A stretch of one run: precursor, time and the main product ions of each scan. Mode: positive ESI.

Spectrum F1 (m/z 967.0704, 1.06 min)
#Ion m/z	rel. int.
159.031	0.12
204.051	0.11
291.233	0.13
429.982	0.05
478.744	0.07
498.077	0.12
516.012	0.10
519.119	0.15
524.782	0.10
569.038	0.18
613.696	0.06
645.975	0.15
696.127	0.08
733.114	0.12
738.938	0.08
741.226	0.11
765.692	0.09
767.216	0.07
788.265	0.09
803.879	0.13
804.003	0.09
805.779	0.07
819.600	0.13
824.593	0.07
836.204	0.08
868.804	0.12
893.759	0.08
920.973	0.13
922.004	1.00
922.216	0.13
923.020	0.08
924.010	0.07
924.112	0.07
924.276	0.08
926.834	0.11
964.314	0.12

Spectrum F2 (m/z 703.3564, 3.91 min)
#Ion m/z	rel. int.
102.057	0.18
111.046	0.19
140.070	0.21
141.899	0.19
143.119	0.20
147.115	0.33
166.089	0.18
178.060	0.18
187.108	0.26
187.145	1.00
188.164	0.19
215.033	0.23
215.138	0.28
216.148	0.18
221.098	0.18
231.061	0.19
240.147	0.21
262.149	0.18
263.099	0.17
273.134	0.18
305.179	0.31
327.185	0.17
376.221	0.30
408.037	0.18
413.148	0.18
445.202	0.38
493.209	0.18
521.275	0.19
540.264	0.20
543.743	0.20
558.270	0.21
576.731	0.18
596.077	0.18
600.316	0.18
644.264	0.20
684.366	0.20

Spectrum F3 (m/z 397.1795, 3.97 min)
#Ion m/z	rel. int.
87.061	0.13
91.060	0.23
101.122	0.13
110.079	0.13
111.046	0.13
120.086	0.17
121.111	0.16
128.107	0.13
130.090	0.15
137.092	0.15
141.100	0.18
145.107	0.18
148.081	0.32
151.081	0.14
155.018	0.15
174.104	0.16
176.108	0.44
182.024	0.15
191.220	0.14
192.106	0.15
192.136	0.32
193.149	0.29
216.141	0.36
226.079	0.20
234.151	1.00
234.997	0.15
235.153	0.34
248.089	0.16
251.169	0.14
266.113	0.15
268.030	0.15
288.201	0.14
309.077	0.14
336.142	0.13
351.149	0.15
355.030	0.14

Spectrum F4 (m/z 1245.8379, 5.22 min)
#Ion m/z	rel. int.
273.199	0.08
307.932	0.09
387.314	0.08
427.246	0.09
429.258	0.38
430.258	0.17
430.779	0.08
431.276	1.00
432.279	0.41
433.292	0.11
447.271	0.11
448.271	0.12
449.296	0.09
450.299	0.08
528.348	0.09
532.244	0.08
631.421	0.08
632.931	0.10
788.448	0.08
789.405	0.08
811.125	0.09
830.150	0.08
835.531	0.31
836.175	0.08
836.411	0.08
836.526	0.22
837.546	0.57
838.557	0.31
839.566	0.32
840.570	0.18
841.605	0.15
1044.527	0.09
1094.200	0.09
1110.018	0.09
1125.143	0.09
1207.393	0.09

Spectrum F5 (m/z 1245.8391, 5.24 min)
#Ion m/z	rel. int.
375.293	0.09
390.195	0.09
420.131	0.10
424.322	0.09
427.234	0.11
427.323	0.10
429.261	0.98
430.271	0.16
430.321	0.08
430.988	0.08
431.279	0.89
432.285	0.27
447.269	0.26
464.348	0.08
631.896	0.09
633.176	0.09
708.803	0.08
800.411	0.08
833.212	0.11
834.245	0.09
835.526	0.44
836.540	0.26
836.642	0.10
837.541	1.00
837.667	0.10
838.023	0.09
838.550	0.48
839.554	0.24
839.695	0.14
840.562	0.17
851.396	0.10
927.947	0.10
988.570	0.09
1026.120	0.11
1044.046	0.10
1170.288	0.09

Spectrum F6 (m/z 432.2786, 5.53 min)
#Ion m/z	rel. int.
59.967	0.27
93.929	0.27
101.070	0.28
110.072	0.30
117.075	0.27
131.086	0.28
133.986	0.23
136.088	0.21
145.961	0.26
157.097	0.24
157.137	0.29
163.110	0.32
169.099	0.29
171.119	0.24
189.126	0.24
195.119	0.27
200.154	0.23
204.955	0.23
205.123	0.23
215.153	0.33
229.129	0.28
235.128	0.23
237.156	0.21
238.168	0.21
244.181	0.24
270.921	0.24
281.168	0.31
316.169	0.22
325.254	0.26
339.133	0.23
342.656	0.22
361.282	0.24
379.193	0.29
389.274	0.42
429.274	0.33
432.276	1.00

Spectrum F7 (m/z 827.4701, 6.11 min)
#Ion m/z	rel. int.
110.079	0.10
120.129	0.10
182.958	0.10
186.107	0.12
187.109	0.14
214.078	0.10
274.104	0.09
290.257	0.10
299.682	0.11
344.192	0.11
374.289	0.09
380.995	0.12
391.240	0.10
413.259	0.23
431.138	0.09
437.192	1.00
438.199	0.30
439.197	0.14
439.230	0.13
440.197	0.09
454.311	0.11
467.171	0.09
493.270	0.09
526.308	0.09
532.987	0.12
546.309	0.10
550.853	0.11
566.224	0.09
567.763	0.09
600.189	0.10
647.294	0.09
677.353	0.09
759.411	0.09
804.780	0.10
807.032	0.10
824.119	0.10

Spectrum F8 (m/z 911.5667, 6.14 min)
#Ion m/z	rel. int.
102.061	0.07
121.039	0.08
159.156	0.07
214.975	0.07
240.132	0.08
257.130	0.09
258.138	0.08
265.121	0.08
270.182	0.06
272.155	0.07
311.198	0.08
337.068	0.08
345.831	0.08
353.111	0.08
393.315	0.06
394.322	0.06
413.168	0.06
433.224	0.06
436.333	0.07
437.192	1.00
437.276	0.06
437.447	0.07
438.200	0.21
439.190	0.09
451.891	0.07
454.019	0.08
492.229	0.06
499.344	0.08
523.089	0.06
534.245	0.06
620.307	0.06
666.716	0.12
671.081	0.06
746.310	0.07
785.069	0.08
830.207	0.07

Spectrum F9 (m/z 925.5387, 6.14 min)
#Ion m/z	rel. int.
129.126	0.10
189.118	0.09
237.144	0.08
261.159	0.08
268.834	0.07
275.217	0.08
287.749	0.08
298.098	0.09
304.235	0.10
324.165	0.08
337.272	0.09
348.101	0.09
371.391	0.07
398.825	0.08
428.994	0.09
437.192	0.95
438.193	0.17
452.153	0.10
453.155	0.08
460.987	0.09
485.303	0.10
487.218	0.08
513.166	0.08
528.339	0.08
536.144	0.08
561.325	0.08
572.476	0.08
575.514	0.08
629.031	0.08
661.353	0.08
679.097	0.09
689.304	0.09
712.533	0.08
910.541	0.08
922.007	1.00
923.013	0.38

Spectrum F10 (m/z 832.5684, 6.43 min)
#Ion m/z	rel. int.
127.114	0.04
142.036	0.04
216.104	0.03
225.234	0.03
242.095	0.04
272.752	0.03
299.258	0.50
300.262	0.13
338.251	0.03
349.159	0.03
357.283	0.03
379.216	0.03
380.225	0.07
380.258	0.03
383.778	0.04
415.267	0.03
422.265	0.15
423.274	0.06
424.269	0.03
436.258	0.08
437.195	0.11
437.267	0.03
437.753	0.03
438.197	0.12
438.354	0.04
439.264	0.04
440.275	1.00
441.277	0.27
442.279	0.08
443.201	0.04
443.279	0.04
485.228	0.03
518.312	0.03
632.385	0.03
801.360	0.03
823.529	0.03

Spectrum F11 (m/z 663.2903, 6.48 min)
#Ion m/z	rel. int.
81.079	0.13
93.077	0.12
110.079	0.13
112.130	0.12
133.100	0.12
136.144	0.12
138.831	0.13
155.013	0.18
156.017	0.11
169.141	0.13
205.160	0.12
229.084	0.12
247.059	0.11
278.770	0.12
291.004	0.17
298.098	0.12
327.049	0.11
337.273	1.00
338.276	0.25
339.273	0.11
349.230	0.12
351.127	0.13
358.285	0.12
399.251	0.12
401.056	0.15
408.756	0.11
413.258	0.11
415.086	0.13
431.241	0.11
435.259	0.12
437.251	0.12
447.297	0.12
515.068	0.11
562.390	0.12
567.247	0.13
607.394	0.13

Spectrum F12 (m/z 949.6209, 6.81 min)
#Ion m/z	rel. int.
60.903	0.03
104.110	0.04
147.951	0.04
184.077	0.06
185.075	0.04
201.122	0.04
205.097	0.04
234.156	0.05
258.111	0.04
263.231	0.04
288.235	0.04
314.905	0.03
343.223	0.05
409.306	0.04
429.752	0.04
438.257	0.03
440.282	0.03
441.167	0.04
457.362	0.04
458.383	0.03
459.261	0.05
479.347	0.04
482.290	0.04
488.540	0.05
491.254	0.04
496.339	1.00
496.436	0.05
497.259	0.04
497.343	0.30
498.345	0.12
500.595	0.03
518.318	0.13
519.317	0.05
519.327	0.05
520.341	0.04
589.315	0.05

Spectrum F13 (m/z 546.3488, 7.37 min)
#Ion m/z	rel. int.
54.075	0.11
120.969	0.12
146.986	0.59
162.051	0.11
165.055	0.14
181.161	0.12
184.076	0.21
195.003	0.18
196.008	0.12
207.999	0.52
224.015	0.12
226.183	0.15
240.104	0.13
243.073	0.12
253.073	0.13
253.104	0.12
263.164	0.16
265.102	0.12
279.119	0.13
282.035	0.17
321.269	0.12
326.948	0.13
341.306	1.00
342.306	0.26
364.308	0.14
443.144	0.13
443.262	0.12
444.250	0.14
455.325	0.11
461.263	0.74
462.270	0.19
485.259	0.15
487.277	0.22
488.282	0.15
513.112	0.12
546.352	0.23

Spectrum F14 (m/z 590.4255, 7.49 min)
#Ion m/z	rel. int.
124.075	0.10
133.065	0.09
133.090	0.13
139.908	0.11
140.073	0.10
180.105	0.38
181.108	0.10
184.097	0.11
209.123	0.11
214.142	0.10
247.207	0.14
272.136	0.09
277.213	0.09
291.230	0.12
291.281	0.10
293.178	0.09
296.135	0.09
301.154	1.00
302.158	0.11
303.169	0.48
304.179	0.14
309.206	0.09
309.238	0.09
311.160	0.09
311.225	0.12
312.171	0.11
313.215	0.13
323.257	0.14
335.261	0.11
341.302	0.09
347.331	0.11
466.234	0.56
467.270	0.10
503.259	0.10
517.223	0.10
573.393	0.19

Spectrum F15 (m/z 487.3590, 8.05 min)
#Ion m/z	rel. int.
80.971	0.11
123.055	0.13
131.048	0.09
133.093	0.15
134.097	0.13
135.118	0.11
137.089	0.12
161.138	0.08
164.930	0.09
180.047	0.13
191.069	0.10
197.095	0.10
203.121	0.10
205.077	0.10
206.212	0.10
209.007	0.11
211.153	0.12
219.142	0.12
223.037	0.14
251.147	0.11
261.181	0.08
314.218	0.10
325.204	0.08
339.298	0.08
347.931	0.08
364.846	0.10
371.156	0.16
372.188	0.08
380.146	0.14
391.692	0.11
407.318	0.08
427.049	0.08
440.399	0.09
485.272	0.11
485.430	0.09
487.357	1.00

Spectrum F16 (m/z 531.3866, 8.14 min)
#Ion m/z	rel. int.
105.071	0.13
120.048	0.10
123.045	0.12
131.087	0.10
142.955	0.10
147.077	0.10
155.011	0.14
185.126	0.25
197.081	0.10
197.120	0.13
201.095	0.17
203.177	0.12
211.079	0.14
229.117	0.10
231.125	0.10
232.208	0.14
234.117	0.12
250.112	0.11
264.892	0.13
279.195	0.10
283.172	0.11
291.230	0.21
306.163	0.12
309.021	0.18
325.222	0.15
335.264	0.11
338.065	0.11
343.220	0.10
372.166	0.10
447.024	0.12
454.451	0.12
468.246	0.12
485.343	0.11
487.733	0.10
529.410	0.13
531.384	1.00

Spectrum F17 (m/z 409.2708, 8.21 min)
#Ion m/z	rel. int.
103.966	0.09
107.090	0.09
113.004	1.00
114.007	0.10
115.011	0.09
124.089	0.10
131.094	0.11
137.000	0.10
139.024	0.12
139.049	0.12
145.112	0.09
147.123	0.08
149.026	0.08
149.136	0.09
155.018	0.10
161.133	0.10
163.052	0.10
168.116	0.08
168.908	0.08
169.030	0.52
177.075	0.12
184.078	0.11
186.066	0.08
191.146	0.09
193.086	0.08
259.165	0.09
264.269	0.21
273.219	0.09
274.147	0.08
278.226	0.14
292.184	0.11
323.153	0.10
348.257	0.10
363.261	0.11
407.242	0.11
407.273	0.09

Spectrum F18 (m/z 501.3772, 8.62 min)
#Ion m/z	rel. int.
95.055	0.11
109.072	0.10
120.085	0.08
123.081	0.09
147.120	0.08
154.131	0.10
162.071	0.10
163.148	0.11
175.149	0.12
181.097	0.09
188.075	0.11
190.139	0.09
200.081	0.09
211.087	0.08
215.109	0.10
223.058	0.09
225.073	0.10
227.210	0.10
229.090	0.08
244.237	0.09
249.066	0.08
259.117	0.09
263.751	0.14
285.189	0.09
286.964	0.10
305.236	0.11
315.184	0.10
351.213	0.09
372.220	0.08
383.237	0.10
387.260	0.09
457.397	0.11
464.079	0.11
464.314	0.08
484.303	0.09
501.375	1.00

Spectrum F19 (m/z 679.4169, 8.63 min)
#Ion m/z	rel. int.
89.064	0.01
123.051	0.01
138.106	0.01
157.084	0.01
164.933	0.01
174.104	0.01
184.075	0.01
185.072	0.01
241.047	0.01
255.119	0.01
293.200	0.01
301.178	0.01
319.259	0.02
323.192	0.02
324.185	0.01
327.225	0.01
341.954	0.01
349.214	0.02
349.276	0.02
352.254	0.01
353.263	0.01
379.270	0.01
415.774	0.01
420.143	0.01
431.369	0.01
433.324	0.01
465.321	0.01
537.499	0.01
552.043	0.01
558.287	0.01
594.263	0.01
629.226	0.01
659.392	0.01
677.427	0.01
677.487	0.01
679.419	1.00

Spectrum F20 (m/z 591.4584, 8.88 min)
#Ion m/z	rel. int.
83.092	0.10
105.118	0.09
123.048	0.08
125.016	0.07
137.108	0.07
150.132	0.08
155.013	0.09
171.142	0.11
185.088	0.07
216.147	0.10
218.154	0.08
224.096	0.11
262.151	0.08
280.151	0.10
281.142	0.08
284.082	0.08
293.204	0.10
321.238	0.11
322.242	0.15
325.225	0.08
328.269	0.08
355.236	0.08
361.275	0.10
373.090	0.07
376.287	0.08
383.171	0.07
399.203	0.12
420.318	0.07
453.250	0.08
461.355	0.09
474.287	0.08
497.393	0.08
530.337	0.16
570.337	0.07
589.415	0.08
591.458	1.00

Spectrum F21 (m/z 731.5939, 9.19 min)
#Ion m/z	rel. int.
85.073	0.03
86.105	0.03
177.994	0.03
184.076	0.18
185.082	0.05
198.039	0.03
264.287	0.04
289.167	0.03
304.901	0.03
305.245	0.50
306.259	0.15
306.272	0.16
327.225	0.04
331.008	0.04
363.285	0.05
373.236	0.03
375.260	0.04
391.320	0.05
403.350	0.03
404.315	0.04
447.317	0.08
449.339	1.00
450.086	0.04
450.343	0.19
451.345	0.04
463.100	0.03
465.331	0.05
465.798	0.03
466.345	0.06
467.308	0.05
467.349	0.69
468.353	0.28
468.429	0.04
469.354	0.05
573.485	0.03
729.568	0.05

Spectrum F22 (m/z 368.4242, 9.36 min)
#Ion m/z	rel. int.
81.046	0.09
91.062	0.18
93.075	0.13
95.094	0.07
106.097	0.11
107.088	0.16
109.103	0.10
111.044	0.14
127.913	0.12
131.089	0.15
133.093	0.11
136.130	0.10
141.131	0.16
178.082	0.11
184.073	0.12
204.142	0.07
211.211	0.09
213.112	0.05
215.176	0.07
224.102	0.11
237.113	0.11
251.122	0.13
257.152	0.10
257.219	0.08
279.129	0.14
293.125	0.07
293.285	0.07
317.241	0.10
324.320	0.14
324.365	0.06
327.220	0.12
349.311	0.07
350.330	0.11
366.276	0.08
368.425	1.00

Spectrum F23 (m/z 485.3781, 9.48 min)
#Ion m/z	rel. int.
97.111	0.15
123.079	0.11
129.108	0.17
130.067	0.17
131.025	0.09
133.104	0.11
137.138	0.10
139.051	0.13
168.065	0.11
171.090	0.14
177.086	0.15
183.047	0.09
189.162	0.11
195.110	0.16
205.091	0.11
211.081	0.10
211.148	0.13
227.093	0.10
274.186	0.13
287.153	0.12
305.168	0.10
307.259	0.11
310.343	0.11
311.255	0.13
325.272	0.15
329.238	0.12
343.226	0.10
347.301	0.09
351.250	0.13
353.123	0.10
359.294	0.09
377.217	0.13
385.349	0.12
401.219	0.11
439.282	0.16
485.381	1.00

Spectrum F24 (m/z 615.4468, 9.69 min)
#Ion m/z	rel. int.
80.067	0.17
87.052	0.18
99.101	0.12
101.078	0.16
120.926	0.14
123.049	0.13
124.087	0.12
126.982	0.14
147.118	0.12
162.935	0.16
176.993	0.12
177.112	0.13
177.131	0.12
181.079	0.13
211.041	0.14
241.147	0.12
245.189	0.22
247.207	0.15
255.063	0.13
293.211	0.20
312.199	0.10
330.108	0.13
334.297	0.14
355.068	0.11
375.321	0.11
409.138	0.12
411.154	0.12
441.302	0.12
453.351	0.11
471.448	0.12
495.348	0.11
550.350	0.12
613.219	0.11
613.513	0.12
613.588	0.14
615.439	1.00

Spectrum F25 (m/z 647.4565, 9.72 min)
#Ion m/z	rel. int.
87.105	0.47
109.981	0.40
121.072	0.36
124.094	0.39
130.103	0.38
132.105	1.00
135.005	0.35
166.099	0.39
190.117	0.34
193.122	0.34
219.130	0.35
229.159	0.36
234.151	0.92
235.058	0.39
262.143	0.39
265.112	0.40
280.158	0.34
281.154	0.38
291.116	0.39
292.167	0.38
321.244	0.42
325.154	0.43
337.166	0.36
351.086	0.36
379.100	0.36
387.177	0.40
411.106	0.36
421.260	0.34
422.175	0.38
441.287	0.64
477.965	0.34
498.405	0.40
535.317	0.35
589.372	0.47
602.022	0.35
643.447	0.34

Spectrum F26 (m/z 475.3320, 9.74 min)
#Ion m/z	rel. int.
89.118	0.13
110.070	0.14
133.090	0.13
136.130	0.11
137.136	0.11
144.084	0.11
147.830	0.12
148.079	0.11
162.081	0.13
175.118	0.14
176.079	0.11
209.134	0.14
216.139	0.13
221.115	0.14
226.169	0.16
236.147	0.14
237.147	0.13
242.152	0.14
243.171	0.26
251.056	0.12
253.047	0.17
258.187	1.00
258.231	0.19
259.188	0.41
260.199	0.11
279.153	0.11
308.113	0.13
311.293	0.14
332.188	0.13
401.203	0.12
410.385	0.13
429.365	0.22
431.307	0.11
440.054	0.14
473.355	0.19
473.398	0.16

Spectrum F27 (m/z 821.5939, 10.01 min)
#Ion m/z	rel. int.
87.046	0.11
125.099	0.13
133.093	0.19
157.124	0.09
177.120	0.11
184.077	0.26
192.013	0.11
196.014	0.09
200.126	0.14
225.073	0.11
243.300	0.09
265.174	0.10
273.157	0.09
277.213	0.11
279.172	0.09
288.164	0.11
310.890	0.11
340.929	0.09
344.204	0.11
365.930	0.11
371.242	0.09
385.217	0.11
404.195	0.10
414.276	0.09
442.124	0.10
446.957	0.13
502.389	0.11
534.333	0.11
535.331	0.10
538.486	0.09
557.245	0.09
561.344	0.09
763.103	0.10
817.636	0.09
818.665	0.09
821.598	1.00

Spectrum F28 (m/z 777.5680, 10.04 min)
#Ion m/z	rel. int.
132.921	0.11
155.016	0.09
155.184	0.11
177.094	0.11
177.118	0.09
190.913	0.09
217.099	0.09
227.144	0.12
251.129	0.09
258.078	0.10
277.031	0.09
277.090	0.09
279.020	0.11
291.257	0.11
348.989	0.09
357.161	0.09
371.189	0.09
376.327	0.10
385.119	0.09
388.289	0.10
413.262	0.18
437.310	0.09
484.301	0.09
491.383	0.09
553.259	0.09
558.776	0.09
572.781	0.11
608.194	0.09
609.420	0.09
613.329	0.10
616.442	0.09
637.547	0.16
741.925	0.09
775.166	0.09
775.647	0.12
777.569	1.00

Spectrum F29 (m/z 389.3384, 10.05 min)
#Ion m/z	rel. int.
80.953	0.07
85.944	0.10
91.060	0.12
97.074	0.14
97.107	0.09
111.048	0.09
121.041	0.09
124.088	0.12
125.103	0.17
131.103	0.09
135.120	0.10
136.086	0.09
139.112	0.10
149.027	1.00
167.035	0.10
179.043	0.07
183.066	0.10
192.181	0.08
204.190	0.11
206.138	0.09
209.088	0.12
224.048	0.10
224.200	0.09
232.114	0.07
244.175	0.08
251.056	0.07
257.194	0.10
269.183	0.08
289.171	0.12
298.229	0.12
329.202	0.07
331.124	0.10
341.183	0.07
342.189	0.09
387.329	0.14
389.336	0.27

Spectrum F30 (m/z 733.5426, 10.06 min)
#Ion m/z	rel. int.
99.083	0.10
155.053	0.11
160.028	0.10
161.932	0.09
184.075	0.77
190.910	0.10
195.080	0.11
205.111	0.11
256.082	0.09
275.181	0.09
298.023	0.09
302.072	0.11
336.131	0.10
351.902	0.11
364.782	0.10
389.218	0.10
389.343	0.10
408.270	0.09
473.340	0.09
481.248	0.09
487.377	0.10
488.804	0.09
492.392	0.09
496.326	0.09
537.402	0.09
543.363	0.12
547.123	0.13
589.557	0.09
638.334	0.12
675.461	0.13
679.517	0.09
685.489	0.10
688.553	0.11
731.367	0.09
731.480	0.09
733.541	1.00

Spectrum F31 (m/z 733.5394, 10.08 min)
#Ion m/z	rel. int.
117.092	0.06
133.092	0.07
147.002	0.06
151.157	0.06
159.118	0.06
176.103	0.06
177.112	0.13
183.111	0.06
183.176	0.06
184.077	0.38
185.076	0.10
230.137	0.07
248.132	0.06
253.097	0.06
257.002	0.06
263.234	0.06
279.038	0.07
297.144	0.06
308.814	0.07
320.830	0.06
352.950	0.07
376.225	0.06
381.295	0.07
401.345	0.06
405.217	0.07
425.250	0.06
430.299	0.08
452.321	0.07
471.222	0.07
537.364	0.07
579.363	0.07
633.320	0.06
650.047	0.07
689.365	0.07
730.563	0.06
733.541	1.00

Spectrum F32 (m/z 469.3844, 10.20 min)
#Ion m/z	rel. int.
95.090	0.10
105.073	0.13
109.105	0.10
130.060	0.09
147.050	0.09
166.096	0.09
169.048	0.11
181.046	0.11
191.113	0.09
201.032	0.11
209.090	0.08
218.986	0.09
224.986	0.12
251.097	0.10
267.119	0.10
282.283	0.09
291.185	0.09
299.074	0.09
308.270	0.09
329.242	0.09
331.142	0.09
333.330	0.08
335.234	0.13
357.198	0.09
382.335	0.10
387.169	0.09
413.269	0.09
420.803	0.09
423.397	0.11
427.279	0.09
449.439	0.10
451.452	0.10
466.531	0.09
467.248	0.08
467.346	0.12
469.386	1.00

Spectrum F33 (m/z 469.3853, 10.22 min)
#Ion m/z	rel. int.
90.040	0.06
91.063	0.08
111.120	0.05
114.098	0.05
121.104	0.07
147.115	0.05
150.091	0.06
158.125	0.05
176.063	0.05
177.088	0.05
177.168	0.06
182.891	0.05
184.978	0.06
194.043	0.05
197.127	0.05
202.170	0.08
204.181	0.05
223.109	0.07
237.116	0.05
238.302	0.06
239.085	0.06
250.014	0.09
263.248	0.06
301.147	0.06
327.246	0.06
329.166	0.05
387.122	0.05
387.357	0.05
398.901	0.07
409.246	0.06
424.293	0.05
433.406	0.05
445.310	0.06
467.340	0.06
467.403	0.05
469.385	1.00

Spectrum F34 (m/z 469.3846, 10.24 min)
#Ion m/z	rel. int.
80.953	0.04
97.068	0.03
109.103	0.04
111.092	0.03
121.067	0.03
123.044	0.04
123.077	0.03
149.133	0.03
154.086	0.03
155.021	0.03
163.097	0.03
171.017	0.03
172.187	0.03
184.097	0.03
191.107	0.03
202.122	0.03
210.106	0.03
221.115	0.03
223.120	0.03
245.113	0.03
253.107	0.03
255.815	0.04
266.177	0.03
287.169	0.03
289.982	0.03
321.058	0.03
329.241	0.03
331.221	0.03
337.166	0.04
376.395	0.04
395.099	0.03
421.357	0.03
432.401	0.03
467.252	0.03
467.366	0.03
469.386	1.00

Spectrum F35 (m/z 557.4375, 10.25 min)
#Ion m/z	rel. int.
96.034	0.16
110.076	0.13
123.044	0.13
124.089	0.11
135.086	0.10
138.071	0.15
151.125	0.10
167.068	0.14
172.081	0.11
179.076	0.12
183.138	0.10
198.070	0.10
198.098	0.11
216.051	0.12
217.046	0.13
218.069	0.11
218.198	0.11
245.067	0.11
283.258	0.12
295.145	0.10
299.056	0.11
310.258	0.18
311.251	0.10
331.167	0.12
337.126	0.10
356.279	0.15
367.114	0.12
382.198	0.11
409.330	0.12
445.310	0.11
449.396	0.12
513.443	0.12
554.344	0.19
555.345	0.12
555.430	0.19
557.435	1.00

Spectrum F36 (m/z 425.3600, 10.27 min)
#Ion m/z	rel. int.
95.094	0.07
109.074	0.04
109.109	0.06
122.074	0.09
143.095	0.05
148.983	0.06
160.826	0.05
165.168	0.06
167.066	0.05
168.046	0.06
174.078	0.06
175.044	0.05
175.110	0.05
176.074	0.07
179.091	0.07
181.081	0.04
183.058	0.06
184.875	0.06
205.191	0.04
210.144	0.05
237.236	0.05
265.054	0.05
289.161	0.07
293.275	0.06
310.189	0.05
319.192	0.05
324.322	0.05
333.907	0.05
340.852	0.05
345.078	0.05
365.147	0.04
365.188	0.05
410.167	0.08
423.133	0.04
423.203	0.05
425.359	1.00

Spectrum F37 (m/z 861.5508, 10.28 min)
#Ion m/z	rel. int.
157.129	0.22
219.222	0.20
245.095	0.19
250.074	0.15
267.122	0.15
269.131	0.14
273.078	0.16
324.129	0.17
331.887	0.18
357.168	0.14
367.166	0.15
413.447	0.16
415.173	1.00
416.181	0.31
433.270	0.23
445.118	0.17
455.333	0.14
471.235	0.67
472.237	0.43
473.227	0.15
517.204	0.19
527.302	0.93
528.302	0.30
537.181	0.14
563.213	0.20
581.240	0.31
583.174	0.14
619.277	0.17
620.005	0.21
628.378	0.16
637.298	0.37
639.504	0.14
640.420	0.14
675.359	0.27
801.524	0.15
859.520	0.17

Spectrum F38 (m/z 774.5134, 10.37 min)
#Ion m/z	rel. int.
102.064	0.10
110.093	0.14
131.064	0.11
214.125	0.13
245.074	0.10
286.147	0.14
288.161	0.15
294.182	0.11
296.108	0.11
306.166	0.12
311.192	0.11
334.175	0.35
337.200	0.16
340.101	0.13
352.178	0.14
390.262	0.11
426.409	0.14
429.069	0.13
445.769	0.15
459.274	0.10
462.757	0.12
471.224	0.11
489.394	0.12
491.278	0.11
502.252	0.10
505.375	0.10
561.020	0.11
693.513	0.13
695.493	0.12
696.532	0.12
700.530	0.11
714.487	0.11
715.496	0.14
771.007	0.15
772.535	0.13
774.507	1.00

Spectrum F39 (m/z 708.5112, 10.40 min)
#Ion m/z	rel. int.
95.096	0.12
102.104	0.11
184.075	0.18
228.212	0.13
247.194	0.13
271.121	0.16
272.127	0.15
280.886	0.11
282.110	0.13
303.138	0.12
303.221	0.11
341.242	0.14
349.234	0.10
371.165	0.22
373.237	0.12
389.882	0.12
390.192	0.11
390.353	0.10
403.349	0.14
411.204	0.12
443.221	0.10
443.313	0.17
477.493	0.13
485.361	0.12
492.341	0.12
495.263	0.30
496.271	0.16
551.328	1.00
552.333	0.22
553.335	0.12
607.393	0.61
608.386	0.22
663.453	0.53
663.555	0.13
664.455	0.40
706.486	0.12

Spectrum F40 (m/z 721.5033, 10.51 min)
#Ion m/z	rel. int.
87.048	0.08
112.929	0.08
144.112	0.08
175.133	0.08
273.138	0.08
281.174	0.08
339.139	0.12
349.277	0.08
363.162	0.08
371.168	0.08
385.170	0.17
388.848	0.08
495.247	0.13
502.214	0.09
515.279	0.08
533.335	0.08
551.326	0.32
552.330	0.12
583.351	0.08
591.324	0.10
604.359	0.10
607.388	0.67
608.398	0.24
626.823	0.09
631.385	0.09
663.453	0.21
663.534	0.11
664.126	0.08
664.475	0.16
685.435	1.00
686.424	0.08
687.436	0.08
703.571	0.08
718.823	0.08
719.483	0.09
721.493	0.12

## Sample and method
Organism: Mus musculus
Instrument: maXis
Genotype: specific pathogen free
Extract: methanol-water (1:1)
Method: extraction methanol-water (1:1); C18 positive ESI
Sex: female
Health: healthy
Dataset: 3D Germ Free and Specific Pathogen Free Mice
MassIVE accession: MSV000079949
